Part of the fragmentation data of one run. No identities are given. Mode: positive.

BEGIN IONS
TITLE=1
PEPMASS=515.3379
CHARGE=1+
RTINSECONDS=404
65.916 13
81.071 51
93.070 21
95.086 100
105.070 25
107.086 45
109.102 36
119.086 53
121.101 34
133.101 61
135.117 18
145.101 19
147.117 40
149.133 19
157.102 14
159.117 32
161.133 36
171.117 16
173.096 13
175.148 14
187.111 15
187.148 20
189.164 90
203.180 18
249.147 28
261.149 26
451.320 34
497.327 35
END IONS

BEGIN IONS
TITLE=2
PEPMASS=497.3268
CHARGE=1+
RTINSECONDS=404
69.071 12
81.070 46
93.070 21
95.086 100
105.070 25
107.086 44
109.102 36
119.086 46
121.101 35
123.117 13
133.101 42
135.117 20
145.101 19
147.117 32
149.133 14
159.117 28
161.133 28
173.096 25
173.133 14
187.112 19
189.164 52
201.163 12
203.179 12
249.148 43
261.148 41
275.164 17
451.322 54
452.325 12
END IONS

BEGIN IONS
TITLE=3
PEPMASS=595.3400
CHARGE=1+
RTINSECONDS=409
480.218 20
494.231 5
495.241 33
496.249 25
511.272 70
512.276 13
513.251 6
513.289 5
529.283 100
530.286 15
531.299 49
532.300 7
END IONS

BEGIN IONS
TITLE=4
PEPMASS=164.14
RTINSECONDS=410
72.938 15
90.948 7
107.086 4
113.964 59
131.974 15
164.143 100
END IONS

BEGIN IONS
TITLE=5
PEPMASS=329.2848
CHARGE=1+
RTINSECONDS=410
69.071 36
75.027 33
81.070 70
83.086 28
93.037 31
93.070 46
95.086 100
97.102 25
105.070 33
107.086 65
109.101 74
119.086 46
121.101 88
123.117 41
133.101 46
135.117 59
145.101 20
147.117 53
149.133 40
159.117 28
161.132 51
163.148 34
173.133 29
175.148 34
187.148 32
189.164 36
203.179 26
311.273 20
END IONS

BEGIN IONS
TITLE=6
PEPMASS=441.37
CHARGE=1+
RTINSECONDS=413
69.070 30
81.070 58
83.086 17
93.070 27
95.086 100
105.070 22
107.086 55
109.101 64
119.086 29
121.101 64
123.117 37
125.096 18
133.101 39
135.117 59
137.132 34
145.101 24
147.117 38
149.132 35
159.117 23
161.133 29
163.148 21
173.133 22
175.148 22
187.148 18
189.164 31
191.180 29
201.164 18
203.179 21
END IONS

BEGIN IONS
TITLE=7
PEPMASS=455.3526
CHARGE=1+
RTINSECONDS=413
63.944 13
81.070 5
95.086 13
107.086 8
109.102 11
119.086 12
121.102 7
133.102 14
135.117 17
147.117 10
161.133 6
163.148 9
175.112 8
189.164 68
190.167 7
205.160 5
207.175 83
208.178 6
215.143 21
229.159 100
230.163 8
231.175 14
233.154 42
247.170 39
419.331 6
437.343 27
438.348 6
455.355 8
END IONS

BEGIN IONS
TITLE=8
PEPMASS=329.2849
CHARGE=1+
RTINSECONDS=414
57.071 21
69.071 34
75.027 41
81.070 81
83.086 24
93.037 48
93.070 53
95.086 100
105.071 27
107.086 68
109.101 82
119.086 38
121.102 82
123.117 33
133.101 55
135.117 67
145.101 26
147.117 58
149.133 33
159.116 34
161.133 51
163.148 33
175.148 43
187.148 24
189.164 30
201.164 22
203.180 31
311.273 27
END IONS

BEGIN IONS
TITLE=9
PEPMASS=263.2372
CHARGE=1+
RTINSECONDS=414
55.055 9
57.071 18
67.055 67
69.071 22
71.086 9
79.055 16
81.071 97
83.086 23
91.055 13
93.070 28
95.086 100
97.102 12
105.070 14
107.086 24
109.102 59
119.086 18
121.101 27
123.117 28
133.102 23
135.117 18
137.133 10
147.117 15
149.133 12
161.133 17
163.149 11
244.215 13
245.227 17
263.237 21
END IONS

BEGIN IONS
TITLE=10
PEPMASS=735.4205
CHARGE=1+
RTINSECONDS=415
253.079 5
441.237 14
457.232 100
458.236 11
513.258 5
514.267 5
679.357 12
735.420 43
END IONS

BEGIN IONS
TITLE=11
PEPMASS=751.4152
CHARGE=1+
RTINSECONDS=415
122.058 9
153.040 5
167.056 14
181.071 10
223.070 10
239.064 18
253.079 10
329.159 9
370.198 7
371.207 8
399.191 19
400.198 10
415.188 7
441.237 30
457.234 100
458.203 13
485.226 16
500.250 27
633.316 10
634.327 10
649.343 6
661.349 12
675.364 30
676.369 21
677.350 7
703.394 46
704.400 10
718.417 18
END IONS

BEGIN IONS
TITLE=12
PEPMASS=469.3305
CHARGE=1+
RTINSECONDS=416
69.071 19
81.071 30
89.060 32
93.070 16
95.086 52
107.086 28
109.102 33
119.086 15
121.102 39
133.101 17
135.117 32
147.117 13
149.133 18
159.117 14
161.133 13
173.133 14
181.086 12
191.179 71
205.086 89
217.120 12
257.227 17
259.170 65
271.169 19
301.178 32
405.315 13
423.327 24
451.319 18
469.332 100
END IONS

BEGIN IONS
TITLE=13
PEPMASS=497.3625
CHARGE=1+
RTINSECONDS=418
64.070 15
81.070 24
93.070 15
95.086 65
105.070 18
107.086 35
109.101 49
119.086 38
121.101 46
123.117 22
133.101 31
135.117 36
145.101 16
147.117 27
149.133 19
159.117 26
161.132 33
163.148 34
173.133 26
175.148 18
177.163 18
187.148 21
189.164 21
201.164 16
215.179 17
229.195 100
391.336 25
497.365 62
END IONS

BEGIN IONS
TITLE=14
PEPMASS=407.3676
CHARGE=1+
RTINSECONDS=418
69.070 18
81.070 45
93.070 20
95.086 100
107.086 40
109.101 57
119.086 29
121.101 40
123.117 28
133.101 21
135.117 31
137.132 27
147.117 26
149.132 33
159.117 22
161.132 34
163.148 26
173.133 15
175.148 20
187.148 19
189.164 44
191.179 26
201.164 22
203.180 28
215.179 27
217.195 23
257.226 28
407.371 25
END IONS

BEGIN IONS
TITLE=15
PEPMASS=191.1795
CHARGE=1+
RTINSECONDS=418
55.055 6
57.071 3
67.055 3
69.071 24
79.055 4
81.070 11
83.086 14
93.070 20
95.086 65
97.102 9
105.070 3
107.086 38
109.102 35
121.102 70
122.105 4
123.117 6
133.102 5
135.081 6
135.117 59
136.121 4
145.101 5
149.133 18
163.112 5
173.096 5
173.132 3
176.084 3
191.180 100
END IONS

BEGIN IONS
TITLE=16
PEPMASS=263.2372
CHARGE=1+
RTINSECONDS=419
55.055 14
57.071 14
67.055 76
69.071 22
71.086 9
79.055 14
81.070 100
83.086 22
91.055 9
93.070 25
95.086 97
97.102 11
105.070 9
107.086 16
109.102 59
119.086 13
121.101 22
123.117 27
133.101 19
135.117 12
137.133 10
147.117 14
149.133 10
161.133 15
163.148 10
175.148 10
245.226 18
263.237 20
END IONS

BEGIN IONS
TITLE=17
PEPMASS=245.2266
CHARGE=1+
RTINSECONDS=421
55.055 8
57.071 13
67.055 37
69.071 23
79.055 22
81.070 56
83.086 16
91.055 32
93.070 42
95.086 67
105.070 28
107.086 42
109.102 29
119.086 46
121.101 71
123.117 21
133.101 77
135.117 33
137.132 10
147.117 60
149.133 34
161.133 89
163.148 46
175.148 46
187.148 8
189.164 24
203.179 11
245.227 100
END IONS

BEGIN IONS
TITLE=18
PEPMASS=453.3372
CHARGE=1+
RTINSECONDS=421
63.986 11
81.070 8
95.086 13
107.086 9
109.101 13
119.086 11
121.102 13
125.060 10
133.101 11
135.117 8
139.076 10
163.112 35
175.112 23
187.148 16
189.164 12
201.163 7
205.159 100
206.162 11
215.143 34
229.159 84
230.163 10
233.154 66
234.157 7
243.174 7
247.169 28
435.327 37
436.330 8
453.340 25
END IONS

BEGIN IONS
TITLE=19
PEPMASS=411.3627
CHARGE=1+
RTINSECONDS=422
67.055 12
69.070 21
81.070 51
83.086 13
93.070 36
95.086 100
105.070 19
107.086 70
109.101 60
119.086 37
121.101 71
123.117 29
133.101 31
135.117 47
145.101 16
147.117 27
149.133 49
159.117 17
161.133 33
163.148 80
173.133 16
175.148 31
177.164 26
187.148 20
189.164 43
191.179 18
201.164 14
203.180 25
END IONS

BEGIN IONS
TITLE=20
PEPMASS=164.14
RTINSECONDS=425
72.938 19
90.948 8
113.964 74
131.974 18
164.143 100
END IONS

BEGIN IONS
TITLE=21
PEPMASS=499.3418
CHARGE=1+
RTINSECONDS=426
64.025 12
69.070 35
81.070 8
93.070 8
95.086 16
105.070 7
107.086 9
109.101 14
119.086 9
121.101 9
123.117 6
133.101 8
135.117 8
147.117 10
151.039 21
161.133 7
203.179 6
205.085 4
207.102 100
208.105 7
219.101 22
233.081 8
234.084 5
275.163 6
313.179 8
END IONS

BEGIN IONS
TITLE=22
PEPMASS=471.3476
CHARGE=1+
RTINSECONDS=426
64.035 7
81.070 11
95.086 16
107.086 8
109.101 13
119.086 6
121.101 9
123.117 9
133.101 6
153.091 6
167.107 5
175.112 7
187.148 7
189.164 6
205.158 5
215.143 12
217.159 8
223.169 6
229.159 100
230.162 10
231.174 8
233.154 16
247.169 17
257.189 8
283.206 12
435.327 6
453.337 33
454.342 8
END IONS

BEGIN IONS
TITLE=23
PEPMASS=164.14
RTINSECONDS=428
72.938 16
90.948 7
107.086 3
113.964 68
131.974 17
164.143 100
END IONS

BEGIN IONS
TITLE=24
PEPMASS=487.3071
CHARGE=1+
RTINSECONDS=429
69.070 21
81.070 45
93.070 27
95.086 93
107.086 49
109.101 45
119.085 36
121.101 67
123.117 22
133.101 49
135.117 42
145.101 41
147.117 100
149.133 34
157.050 28
157.101 11
159.117 25
161.133 69
163.148 37
173.133 31
175.112 12
175.148 32
185.133 11
187.148 21
189.164 26
199.148 13
201.164 97
203.180 27
END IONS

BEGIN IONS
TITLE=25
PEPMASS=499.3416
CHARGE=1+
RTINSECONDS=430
67.055 15
69.071 56
81.070 100
93.070 28
95.086 72
105.070 14
107.086 41
109.102 37
119.085 20
121.101 19
123.117 18
133.101 19
135.117 28
137.132 22
147.117 13
151.039 24
159.117 13
161.133 13
163.148 12
175.148 13
207.102 96
219.101 62
230.130 12
245.117 12
273.148 16
275.163 23
287.165 25
343.228 21
END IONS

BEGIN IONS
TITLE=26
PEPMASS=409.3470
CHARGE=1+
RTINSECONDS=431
69.070 50
81.070 58
95.086 100
107.086 64
109.101 79
111.117 34
119.086 50
121.101 69
123.117 60
133.101 48
135.117 43
145.101 34
147.117 47
159.117 41
161.132 45
163.148 41
173.132 34
175.148 35
187.148 58
189.164 44
201.164 40
203.180 37
227.179 58
231.211 35
255.211 44
353.102 32
391.336 75
409.348 52
END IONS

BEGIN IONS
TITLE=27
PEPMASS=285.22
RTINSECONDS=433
55.055 5
63.982 3
69.071 6
81.070 4
83.086 14
95.086 4
115.964 3
116.972 8
123.117 40
147.081 30
155.085 13
169.101 7
171.117 4
173.133 3
183.117 11
185.133 3
189.128 13
197.133 27
199.148 3
201.127 6
210.885 3
211.148 7
225.164 11
233.900 16
238.879 8
243.175 20
267.211 5
285.221 100
END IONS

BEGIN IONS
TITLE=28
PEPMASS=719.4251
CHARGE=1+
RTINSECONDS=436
94.027 1
163.048 1
370.199 7
441.236 19
442.240 2
719.424 100
END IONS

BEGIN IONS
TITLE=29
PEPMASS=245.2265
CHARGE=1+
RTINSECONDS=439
55.055 6
57.071 10
67.055 5
69.070 17
81.070 24
83.086 15
93.070 11
95.086 39
97.102 10
105.070 13
107.086 25
109.101 38
119.086 19
121.101 29
123.117 30
133.101 20
135.117 30
137.133 16
147.117 21
149.132 31
161.132 32
163.148 40
175.148 46
177.164 5
189.164 48
190.168 4
203.179 21
245.226 100
END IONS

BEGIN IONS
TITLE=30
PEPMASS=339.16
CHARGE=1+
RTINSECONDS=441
132.996 15
144.996 12
155.016 12
156.996 10
159.012 20
167.016 13
169.032 17
171.011 23
172.991 23
173.027 15
174.990 10
176.986 54
181.032 10
183.048 11
184.992 9
185.027 17
187.006 36
189.006 22
190.009 10
191.001 100
199.008 7
201.022 18
203.001 13
205.017 27
213.022 11
217.017 9
227.038 16
241.053 12
END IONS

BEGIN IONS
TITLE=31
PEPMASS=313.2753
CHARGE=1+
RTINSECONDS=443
55.055 9
57.035 30
57.071 100
67.055 14
69.071 16
71.087 68
81.071 22
83.086 18
85.102 42
89.061 7
95.086 35
97.102 12
103.076 6
109.102 17
123.118 6
313.276 12
END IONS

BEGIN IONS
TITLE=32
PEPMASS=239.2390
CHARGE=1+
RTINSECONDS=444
55.055 14
57.071 100
67.055 35
69.071 22
71.087 62
81.071 39
83.087 28
85.102 27
89.061 5
95.087 61
97.102 11
109.102 23
123.118 5
END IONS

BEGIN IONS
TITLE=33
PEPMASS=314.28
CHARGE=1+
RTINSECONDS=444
55.055 10
57.035 31
57.071 100
58.074 7
67.055 14
69.071 18
71.087 73
72.090 6
81.071 22
83.087 19
85.102 44
86.106 4
89.061 6
95.087 35
97.102 10
103.076 5
109.102 16
123.118 5
314.280 4
END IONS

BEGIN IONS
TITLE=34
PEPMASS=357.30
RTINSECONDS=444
55.055 29
57.035 16
57.071 80
67.055 56
69.071 75
71.087 58
79.055 27
81.071 88
83.087 75
85.102 31
93.071 45
95.087 100
97.066 29
97.102 53
107.087 46
109.102 57
111.081 15
111.118 16
121.102 100
123.118 22
135.118 81
146.975 11
149.133 29
163.149 19
164.986 47
247.243 26
311.171 9
329.179 32
END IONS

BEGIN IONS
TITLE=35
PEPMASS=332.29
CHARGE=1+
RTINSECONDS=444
55.055 8
57.035 9
57.071 100
58.074 4
67.055 17
69.071 19
71.087 79
72.090 6
81.071 28
83.087 22
85.102 47
86.106 4
95.087 46
96.090 5
97.102 10
109.102 22
123.118 7
END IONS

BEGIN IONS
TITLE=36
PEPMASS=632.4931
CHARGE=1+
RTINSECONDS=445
69.071 4
136.062 100
165.092 15
204.125 16
END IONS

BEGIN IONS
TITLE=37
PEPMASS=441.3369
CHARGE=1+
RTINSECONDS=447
63.976 14
81.070 33
93.070 13
95.086 72
107.086 41
109.101 47
119.086 21
121.101 36
123.117 24
133.101 23
135.117 41
137.132 19
145.101 13
147.117 20
149.133 41
159.117 24
161.133 33
163.148 45
173.133 25
175.148 27
187.148 16
189.164 22
203.180 15
229.195 100
231.210 25
247.206 29
377.321 24
395.331 23
END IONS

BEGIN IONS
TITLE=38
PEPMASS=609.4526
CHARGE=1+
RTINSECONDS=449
55.055 33
63.944 58
67.055 85
69.071 47
79.055 42
81.071 100
93.070 71
95.086 95
105.070 50
107.086 66
109.102 54
119.086 59
121.102 59
131.086 31
133.102 59
145.101 54
147.117 37
157.101 41
159.117 56
169.101 37
171.117 47
173.133 45
183.117 36
185.133 39
197.133 42
199.149 35
209.133 31
211.148 32
END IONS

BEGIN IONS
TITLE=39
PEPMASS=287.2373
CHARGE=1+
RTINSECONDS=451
69.071 15
81.071 19
83.086 10
93.070 12
95.086 27
107.086 25
109.102 22
118.968 10
119.086 14
121.101 25
123.117 18
133.101 22
135.080 10
135.117 17
137.132 18
147.117 14
149.096 9
149.133 23
159.117 13
163.148 12
173.133 8
177.128 98
191.143 18
205.159 9
235.896 16
259.242 9
269.227 13
287.237 100
END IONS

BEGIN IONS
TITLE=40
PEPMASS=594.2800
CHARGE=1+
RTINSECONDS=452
447.216 5
460.224 14
461.232 16
462.237 7
492.254 4
505.221 9
533.255 100
534.258 61
535.262 5
594.279 53
END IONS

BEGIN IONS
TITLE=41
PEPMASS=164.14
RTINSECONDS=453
72.938 17
90.948 7
107.086 3
113.964 66
131.975 17
164.144 100
END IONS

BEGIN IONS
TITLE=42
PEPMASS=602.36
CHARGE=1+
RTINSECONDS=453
81.071 14
95.086 4
285.040 100
286.044 20
341.103 11
END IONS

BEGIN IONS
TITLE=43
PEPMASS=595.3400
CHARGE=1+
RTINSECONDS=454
229.160 5
436.228 4
447.219 5
450.243 9
468.254 6
491.262 4
495.241 11
496.249 41
497.258 11
498.264 12
511.273 6
513.290 100
514.296 15
515.268 18
516.272 5
528.237 7
529.289 5
534.259 6
535.261 5
END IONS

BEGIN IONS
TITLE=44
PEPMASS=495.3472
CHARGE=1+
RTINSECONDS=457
57.071 5
69.071 6
81.071 8
89.060 9
95.086 11
99.081 5
109.102 7
137.133 7
143.086 6
157.102 78
158.105 5
159.117 5
169.102 21
183.117 16
185.133 7
195.118 6
199.148 5
211.149 6
225.164 17
237.164 6
243.175 100
244.178 9
251.180 32
255.175 35
269.191 10
321.259 15
435.329 5
495.346 15
END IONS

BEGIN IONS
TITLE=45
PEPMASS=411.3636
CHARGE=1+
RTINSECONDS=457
63.986 36
69.071 58
81.071 54
93.070 27
95.086 100
107.086 74
109.102 88
111.117 62
119.086 55
121.101 67
123.117 39
133.102 50
135.117 42
137.133 28
147.117 41
149.133 38
159.117 28
161.133 49
163.149 37
175.148 38
177.164 32
187.148 37
189.164 67
201.164 26
203.180 62
229.195 100
241.195 77
393.353 31
END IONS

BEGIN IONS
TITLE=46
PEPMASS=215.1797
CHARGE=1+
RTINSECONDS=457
69.071 1
81.070 1
93.070 2
95.086 3
105.070 2
107.086 4
109.102 2
119.086 6
121.101 3
131.086 3
133.102 3
145.101 7
147.117 2
159.117 23
160.120 1
171.117 1
172.125 7
173.133 15
174.136 1
186.141 7
187.148 2
200.156 2
215.180 100
END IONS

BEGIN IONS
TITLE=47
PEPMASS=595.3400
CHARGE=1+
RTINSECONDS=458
63.890 10
63.893 4
229.160 5
447.219 4
449.234 5
450.245 7
468.253 5
496.248 39
497.256 7
498.266 10
511.271 5
513.289 100
514.296 14
515.267 16
528.237 6
END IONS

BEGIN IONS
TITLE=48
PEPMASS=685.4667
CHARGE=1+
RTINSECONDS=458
67.055 3
81.071 3
93.071 6
95.086 7
109.102 3
351.215 74
352.219 6
407.242 25
597.380 8
685.468 100
END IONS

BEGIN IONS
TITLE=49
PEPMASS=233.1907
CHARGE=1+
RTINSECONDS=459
63.957 5
81.071 5
93.071 5
95.086 6
107.086 7
109.102 5
119.086 11
121.102 6
131.086 5
133.102 4
145.102 8
147.117 10
159.117 27
161.133 11
172.125 4
173.133 19
186.141 7
215.180 100
216.184 13
233.191 8
END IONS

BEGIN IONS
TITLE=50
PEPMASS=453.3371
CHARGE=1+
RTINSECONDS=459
69.071 16
81.071 27
89.061 18
95.086 49
105.070 14
107.086 21
109.102 52
119.086 16
121.102 30
123.117 16
133.102 21
135.117 17
137.133 19
147.117 18
149.133 13
159.117 20
161.133 15
173.011 16
173.133 19
175.149 29
187.149 16
189.164 15
363.306 34
392.235 13
407.332 67
408.334 18
409.310 29
453.338 100
END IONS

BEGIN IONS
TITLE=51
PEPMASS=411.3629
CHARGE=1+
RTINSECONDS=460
69.071 77
81.071 53
83.086 29
93.070 33
95.086 100
107.086 55
109.102 87
111.117 40
119.086 43
121.101 54
123.117 36
133.101 40
135.117 41
137.133 27
147.117 35
149.133 31
159.117 26
161.133 43
163.149 50
173.133 25
175.148 27
177.164 28
187.148 30
189.164 36
203.180 37
229.196 53
241.195 43
393.355 23
END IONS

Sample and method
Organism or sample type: Euphorbiaceae
Mass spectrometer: Q-Exactive Plus
Preparation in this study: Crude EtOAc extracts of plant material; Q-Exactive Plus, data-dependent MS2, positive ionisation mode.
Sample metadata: material: plant crude extract; method: Q-Exactive Plus, ddMS2, positive mode; extract: ethyl acetate; setting: New Caledonia
Title: New Caledonian Euphorbiaceae part1
Keywords: euphorbiaceae, new-caledonia
